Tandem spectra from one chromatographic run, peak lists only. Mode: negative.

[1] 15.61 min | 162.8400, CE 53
tall (above 20% of base peak): 61.9236 / 76.0401 / 152.9745 / 162.8401

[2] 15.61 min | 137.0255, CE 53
tall (above 20% of base peak): 93.0354
medium (5-20%): 98.0635 / 137.0257

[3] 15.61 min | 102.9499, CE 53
tall (above 20% of base peak): 57.0346 / 59.0137 / 73.0298 / 92.9217

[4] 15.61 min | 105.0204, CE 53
tall (above 20% of base peak): 57.0501 / 57.1567 / 57.4293 / 59.0137 / 59.3164 / 72.7491 / 75.8978

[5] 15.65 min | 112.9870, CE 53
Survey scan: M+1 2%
tall (above 20% of base peak): 68.9958
medium (5-20%): 50.5821 / 51.1588 / 56.8882 / 58.5585 / 65.3814 / 67.2070 / 78.4082 / 82.4190 / 82.6004

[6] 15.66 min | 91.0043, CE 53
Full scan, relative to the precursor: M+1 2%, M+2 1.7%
tall (above 20% of base peak): 50.0953 / 51.7240 / 51.9274 / 55.0589 / 56.1884 / 64.1602 / 71.8533 / 88.2684

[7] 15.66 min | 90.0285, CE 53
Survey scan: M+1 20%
tall (above 20% of base peak): 90.0284
medium (5-20%): 72.0173
short (below 5%): 50.6116 / 64.4560 / 66.0971 / 84.2074

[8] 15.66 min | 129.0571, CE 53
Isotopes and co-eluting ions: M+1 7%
tall (above 20% of base peak): 56.9249 / 74.9941 / 85.0665 / 87.0020 / 102.9899

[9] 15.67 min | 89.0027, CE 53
tall (above 20% of base peak): 71.0139 / 87.0093
medium (5-20%): 72.9932

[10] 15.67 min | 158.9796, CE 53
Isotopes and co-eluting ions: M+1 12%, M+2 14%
tall (above 20% of base peak): 57.2399 / 57.9754 / 63.6878 / 64.7061 / 103.9908 / 131.9863

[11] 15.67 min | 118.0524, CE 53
tall (above 20% of base peak): 52.8003 / 58.8885 / 74.0250 / 77.9855 / 85.2426 / 86.7216

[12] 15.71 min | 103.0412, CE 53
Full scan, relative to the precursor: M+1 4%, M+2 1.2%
tall (above 20% of base peak): 57.0344 / 59.0136 / 73.0297 / 103.0411

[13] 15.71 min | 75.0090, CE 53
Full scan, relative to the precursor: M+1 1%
tall (above 20% of base peak): 75.0090
medium (5-20%): 69.1030

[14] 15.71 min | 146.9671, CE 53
tall (above 20% of base peak): 61.9883
short (below 5%): 51.9264 / 87.9260 / 89.0253 / 92.8897 / 126.0307

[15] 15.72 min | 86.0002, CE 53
tall (above 20% of base peak): 57.7934 / 83.8272 / 86.0001

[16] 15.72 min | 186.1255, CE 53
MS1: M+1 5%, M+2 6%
tall (above 20% of base peak): 51.8998 / 168.1158 / 180.1696 / 186.1260

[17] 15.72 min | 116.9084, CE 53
tall (above 20% of base peak): 71.0508 / 73.0296 / 81.9625 / 99.1239 / 99.9269

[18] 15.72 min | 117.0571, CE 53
tall (above 20% of base peak): 67.9777 / 71.0505 / 73.0298 / 73.9654 / 99.9269 / 115.0156

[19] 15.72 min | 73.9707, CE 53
tall (above 20% of base peak): 54.0543 / 59.8453 / 68.9528

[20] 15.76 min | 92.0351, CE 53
tall (above 20% of base peak): 92.0352
medium (5-20%): 57.0837 / 82.3150

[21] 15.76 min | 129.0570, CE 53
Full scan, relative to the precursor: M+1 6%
tall (above 20% of base peak): 51.3486 / 59.4879 / 59.9998 / 63.3792 / 67.2564 / 73.2710 / 78.6001 / 84.9439 / 113.8097

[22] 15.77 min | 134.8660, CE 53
tall (above 20% of base peak): 75.0092 / 134.8670
medium (5-20%): 67.0809

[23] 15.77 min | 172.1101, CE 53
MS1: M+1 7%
tall (above 20% of base peak): 99.9264 / 172.1106
medium (5-20%): 59.9361 / 75.9632

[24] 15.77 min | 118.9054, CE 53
tall (above 20% of base peak): 52.9724 / 62.0684 / 77.2693 / 83.2092

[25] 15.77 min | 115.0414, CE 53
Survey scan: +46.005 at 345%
tall (above 20% of base peak): 50.9396 / 69.9786 / 87.0474 / 91.9744 / 94.9428

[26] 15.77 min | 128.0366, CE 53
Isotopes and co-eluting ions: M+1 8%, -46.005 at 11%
tall (above 20% of base peak): 60.6716 / 62.8276 / 91.9734 / 104.1838 / 105.3667 / 128.0367

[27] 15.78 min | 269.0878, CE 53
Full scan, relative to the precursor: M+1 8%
tall (above 20% of base peak): 50.8166 / 52.8255 / 56.3007 / 59.6443 / 62.2094 / 65.8832 / 78.8730 / 79.8465 / 89.0249 / 104.4530 / 211.3226 / 216.6364

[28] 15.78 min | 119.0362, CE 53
tall (above 20% of base peak): 67.5280 / 76.8186 / 80.1875

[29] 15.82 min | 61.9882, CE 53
tall (above 20% of base peak): 61.9882

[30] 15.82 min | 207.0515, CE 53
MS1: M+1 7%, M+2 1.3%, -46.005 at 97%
tall (above 20% of base peak): 61.6831 / 63.7864 / 66.8370 / 70.4246 / 89.5961 / 91.1829 / 107.6474 / 114.0193 / 127.7523 / 140.6232

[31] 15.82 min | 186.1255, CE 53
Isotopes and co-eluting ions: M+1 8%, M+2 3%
tall (above 20% of base peak): 115.0222 / 145.0999
medium (5-20%): 51.1895 / 52.1068 / 53.3183 / 57.3909 / 61.8390 / 73.1690 / 99.4759 / 148.7666 / 177.7097

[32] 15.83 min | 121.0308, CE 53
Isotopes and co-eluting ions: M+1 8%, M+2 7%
tall (above 20% of base peak): 54.1714 / 62.6059 / 121.0311

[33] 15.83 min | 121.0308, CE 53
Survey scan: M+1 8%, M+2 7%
tall (above 20% of base peak): 51.2126 / 68.4298 / 73.7076 / 77.2401 / 91.9756 / 94.0306 / 104.8187 / 111.8662 / 114.4720

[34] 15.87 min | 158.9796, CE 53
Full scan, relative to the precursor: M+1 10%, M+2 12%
tall (above 20% of base peak): 102.9898 / 130.9846
medium (5-20%): 68.8782 / 72.0734 / 89.8975

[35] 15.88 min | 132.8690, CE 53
tall (above 20% of base peak): 132.8691
medium (5-20%): 53.7735 / 64.7488 / 69.2744 / 88.4460 / 94.8474 / 97.0001 / 97.3955 / 107.0711 / 107.7267 / 109.4080 / 118.2346

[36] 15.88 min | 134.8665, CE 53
tall (above 20% of base peak): 75.0090 / 134.8663
medium (5-20%): 103.0188 / 116.9477

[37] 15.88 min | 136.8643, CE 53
tall (above 20% of base peak): 93.0353 / 136.8641
medium (5-20%): 112.9081 / 125.0015

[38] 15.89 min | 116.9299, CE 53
tall (above 20% of base peak): 62.0199 / 71.0503 / 73.0296 / 86.0959 / 99.9270 / 116.9301

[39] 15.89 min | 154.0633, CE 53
tall (above 20% of base peak): 51.9772 / 59.3151 / 93.0467 / 115.5866 / 148.5456 / 154.0629

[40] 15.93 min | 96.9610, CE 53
tall (above 20% of base peak): 79.9577 / 96.9610
short (below 5%): 78.9593 / 87.2268

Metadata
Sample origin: Rattus norvegicus
MS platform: Thermo Q Exactive Orbitrap
Study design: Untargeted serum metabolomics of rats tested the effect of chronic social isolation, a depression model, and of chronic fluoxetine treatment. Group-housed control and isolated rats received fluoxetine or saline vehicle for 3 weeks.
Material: serum
Treatment: vehicle (saline)
Time: 3 weeks treatment
Health: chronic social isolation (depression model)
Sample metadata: group: Chronic social isolation
Data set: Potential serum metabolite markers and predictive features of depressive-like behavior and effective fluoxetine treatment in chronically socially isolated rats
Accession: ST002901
